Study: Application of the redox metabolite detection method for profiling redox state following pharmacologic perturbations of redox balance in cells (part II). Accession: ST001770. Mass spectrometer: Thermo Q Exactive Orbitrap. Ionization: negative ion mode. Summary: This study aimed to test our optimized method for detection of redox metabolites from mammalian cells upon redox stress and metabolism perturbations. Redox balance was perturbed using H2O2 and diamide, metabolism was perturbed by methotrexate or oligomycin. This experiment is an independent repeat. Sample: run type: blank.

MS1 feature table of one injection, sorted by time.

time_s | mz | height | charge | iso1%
775 | 153.092 | 2.1e4 | - | -
775 | 235.905 | 2.1e4 | - | -
775 | 93.019 | 1.9e4 | - | -
775 | 234.933 | 1.9e4 | - | -
775 | 327.181 | 1.8e4 | - | -
775 | 264.898 | 1.8e4 | - | -
775 | 232.900 | 1.8e4 | - | -
775 | 151.077 | 1.7e4 | - | -
775 | 466.989 | 1.6e4 | - | -
775 | 207.012 | 1.6e4 | - | -
775 | 293.195 | 1.5e4 | - | -
775 | 410.886 | 1.5e4 | - | -
775 | 134.986 | 1.4e4 | - | -
777 | 338.989 | 2.7e4 | - | -
777 | 241.145 | 2.5e4 | - | -
777 | 280.898 | 2.3e4 | - | -
777 | 227.072 | 2.3e4 | - | -
777 | 88.040 | 2.1e4 | - | -
777 | 150.002 | 1.9e4 | - | -
777 | 131.071 | 1.7e4 | - | -
779 | 207.103 | 2.6e4 | - | -
779 | 114.056 | 2.2e4 | - | -
779 | 170.082 | 2.2e4 | - | -
779 | 103.040 | 2.0e4 | - | -
779 | 129.039 | 2.0e4 | - | -
779 | 339.870 | 1.8e4 | - | -
779 | 149.010 | 1.5e4 | - | -
781 | 157.051 | 3.6e4 | - | -
781 | 168.013 | 2.3e4 | - | -
781 | 236.105 | 2.3e4 | - | -
781 | 173.082 | 2.2e4 | - | -
781 | 93.001 | 2.2e4 | - | -
781 | 143.035 | 1.7e4 | - | -
781 | 222.930 | 1.7e4 | - | -
781 | 201.077 | 1.7e4 | - | -
781 | 139.077 | 1.6e4 | - | -
781 | 260.129 | 1.5e4 | - | -
781 | 74.025 | 1.5e4 | - | -
784 | 159.066 | 2.6e4 | - | -
784 | 123.009 | 1.8e4 | - | -
784 | 112.986 | 1.6e4 | - | -
784 | 286.888 | 1.5e4 | - | -
786 | 296.883 | 3.2e4 | - | -
786 | 300.894 | 2.6e4 | - | -
786 | 298.047 | 2.1e4 | - | -
786 | 259.920 | 2.0e4 | - | -
786 | 282.906 | 1.8e4 | - | -
786 | 248.922 | 1.8e4 | - | -
786 | 344.854 | 1.7e4 | - | -
786 | 173.119 | 1.6e4 | - | -
788 | 162.894 | 2.7e4 | - | -
788 | 187.001 | 1.8e4 | - | -
788 | 150.960 | 1.7e4 | - | -
788 | 221.082 | 1.6e4 | - | -
788 | 258.948 | 1.5e4 | - | -
788 | 225.150 | 1.5e4 | - | -
788 | 167.108 | 1.5e4 | - | -
788 | 186.934 | 1.5e4 | - | -
788 | 281.907 | 1.5e4 | - | -
790 | 224.166 | 3.0e4 | - | -
790 | 125.024 | 2.5e4 | - | -
790 | 133.014 | 2.4e4 | - | -
790 | 72.993 | 2.1e4 | - | -
790 | 160.893 | 2.0e4 | - | -
790 | 159.103 | 2.0e4 | - | -
790 | 166.041 | 1.9e4 | - | -
790 | 125.061 | 1.9e4 | - | -
790 | 93.018 | 1.7e4 | - | -
790 | 92.025 | 1.5e4 | - | -
790 | 353.896 | 1.4e4 | - | -
792 | 211.134 | 2.7e4 | - | -
792 | 297.886 | 2.6e4 | - | -
792 | 264.899 | 2.1e4 | - | -
792 | 272.019 | 2.1e4 | - | -
792 | 280.207 | 1.9e4 | - | -
792 | 168.961 | 1.5e4 | - | -
794 | 177.129 | 2.2e4 | - | -
794 | 355.188 | 2.2e4 | - | -
794 | 201.113 | 1.7e4 | - | -
794 | 131.071 | 1.7e4 | - | -
794 | 247.171 | 1.5e4 | - | -
797 | 111.045 | 2.4e4 | - | -
797 | 268.925 | 2.2e4 | - | -
797 | 370.863 | 2.0e4 | - | -
797 | 164.036 | 1.8e4 | - | -
797 | 312.915 | 1.6e4 | - | -
797 | 290.017 | 1.6e4 | - | -
799 | 377.984 | 2.0e4 | - | -
799 | 292.906 | 1.9e4 | - | -
799 | 150.002 | 1.8e4 | - | -
799 | 309.893 | 1.7e4 | - | -
799 | 464.992 | 1.7e4 | - | -
799 | 153.092 | 1.6e4 | - | -
799 | 151.077 | 1.6e4 | - | -
801 | 167.024 | 1.9e4 | - | -
801 | 259.920 | 1.5e4 | - | -
801 | 364.845 | 1.5e4 | - | -
803 | 394.965 | 1.8e4 | - | -
803 | 262.153 | 1.6e4 | - | -
805 | 289.897 | 2.5e4 | - | -
805 | 199.134 | 2.1e4 | - | -
805 | 211.134 | 1.8e4 | - | -
805 | 312.915 | 1.7e4 | - | -
808 | 173.118 | 1.8e4 | - | -
808 | 281.907 | 1.7e4 | - | -
808 | 170.102 | 1.7e4 | - | -
808 | 125.061 | 1.6e4 | - | -
808 | 200.958 | 1.5e4 | - | -
808 | 239.924 | 1.5e4 | - | -
808 | 298.157 | 1.4e4 | - | -
808 | 306.919 | 1.4e4 | - | -
810 | 194.940 | 2.4e4 | - | -
810 | 166.051 | 2.2e4 | - | -
810 | 100.973 | 2.1e4 | - | -
810 | 235.905 | 2.0e4 | - | -
810 | 100.040 | 2.0e4 | - | -
810 | 426.969 | 1.7e4 | - | -
810 | 156.940 | 1.5e4 | - | -
812 | 297.886 | 2.3e4 | - | -
812 | 198.005 | 2.2e4 | - | -
812 | 266.929 | 1.9e4 | - | -
812 | 316.882 | 1.8e4 | - | -
812 | 141.056 | 1.8e4 | - | -
812 | 112.986 | 1.6e4 | - | -
814 | 194.906 | 2.9e4 | - | -
814 | 125.024 | 2.1e4 | - | -
814 | 153.092 | 2.1e4 | - | -
814 | 143.035 | 2.0e4 | - | -
814 | 129.039 | 1.9e4 | - | -
814 | 166.015 | 1.9e4 | - | -
814 | 198.955 | 1.8e4 | - | -
814 | 344.854 | 1.6e4 | - | -
814 | 125.097 | 1.5e4 | - | -
814 | 416.841 | 1.5e4 | - | -
814 | 245.039 | 1.5e4 | - | -
814 | 394.965 | 1.5e4 | - | -
816 | 232.925 | 2.5e4 | - | -
816 | 117.056 | 2.2e4 | - | -
816 | 173.958 | 2.2e4 | - | -
816 | 126.020 | 2.0e4 | - | -
816 | 410.826 | 1.8e4 | - | -
816 | 222.930 | 1.7e4 | - | -
819 | 249.171 | 2.2e4 | - | -
819 | 350.870 | 2.1e4 | - | -
819 | 105.046 | 2.0e4 | - | -
819 | 411.959 | 1.6e4 | - | -
819 | 163.077 | 1.6e4 | - | -
819 | 274.925 | 1.5e4 | - | -
819 | 134.973 | 1.5e4 | - | -
819 | 292.906 | 1.5e4 | - | -
821 | 255.901 | 2.1e4 | - | -
821 | 93.019 | 1.9e4 | - | -
821 | 286.888 | 1.7e4 | - | -
821 | 297.244 | 1.5e4 | - | -
821 | 458.858 | 1.5e4 | - | -
823 | 291.895 | 2.4e4 | - | -
823 | 126.031 | 2.4e4 | - | -
823 | 200.958 | 2.4e4 | - | -
823 | 252.944 | 2.1e4 | - | -
823 | 96.009 | 1.9e4 | - | -
823 | 86.025 | 1.7e4 | - | -
823 | 150.938 | 1.7e4 | - | -
823 | 264.898 | 1.6e4 | - | -
825 | 426.969 | 2.4e4 | - | -
825 | 103.040 | 2.3e4 | - | -
825 | 72.993 | 1.9e4 | - | -
825 | 170.102 | 1.9e4 | - | -
825 | 192.976 | 1.9e4 | - | -
825 | 259.919 | 1.7e4 | - | -
825 | 153.031 | 1.7e4 | - | -
825 | 313.903 | 1.6e4 | - | -
825 | 347.879 | 1.5e4 | - | -
825 | 125.061 | 1.5e4 | - | -
825 | 313.165 | 1.4e4 | - | -
827 | 154.088 | 2.7e4 | - | -
827 | 93.018 | 2.3e4 | - | -
827 | 330.871 | 2.1e4 | - | -
827 | 127.040 | 2.0e4 | - | -
827 | 107.934 | 1.9e4 | - | -
827 | 130.096 | 1.7e4 | - | -
827 | 121.041 | 1.4e4 | - | -
830 | 117.056 | 2.9e4 | - | -
830 | 116.035 | 2.1e4 | - | -
830 | 88.040 | 2.1e4 | - | -
830 | 74.025 | 2.0e4 | - | -
830 | 265.164 | 2.0e4 | - | -
830 | 166.041 | 1.9e4 | - | -
830 | 386.870 | 1.8e4 | - | -
830 | 211.145 | 1.6e4 | - | -
832 | 187.061 | 2.5e4 | - | -
832 | 109.041 | 2.5e4 | - | -
832 | 255.901 | 2.1e4 | - | -
832 | 170.082 | 2.1e4 | - | -
832 | 416.841 | 1.9e4 | - | -
832 | 168.961 | 1.8e4 | - | -
832 | 289.897 | 1.8e4 | - | -
832 | 266.929 | 1.8e4 | - | -
832 | 239.923 | 1.8e4 | - | -
832 | 372.858 | 1.7e4 | - | -
832 | 151.077 | 1.7e4 | - | -
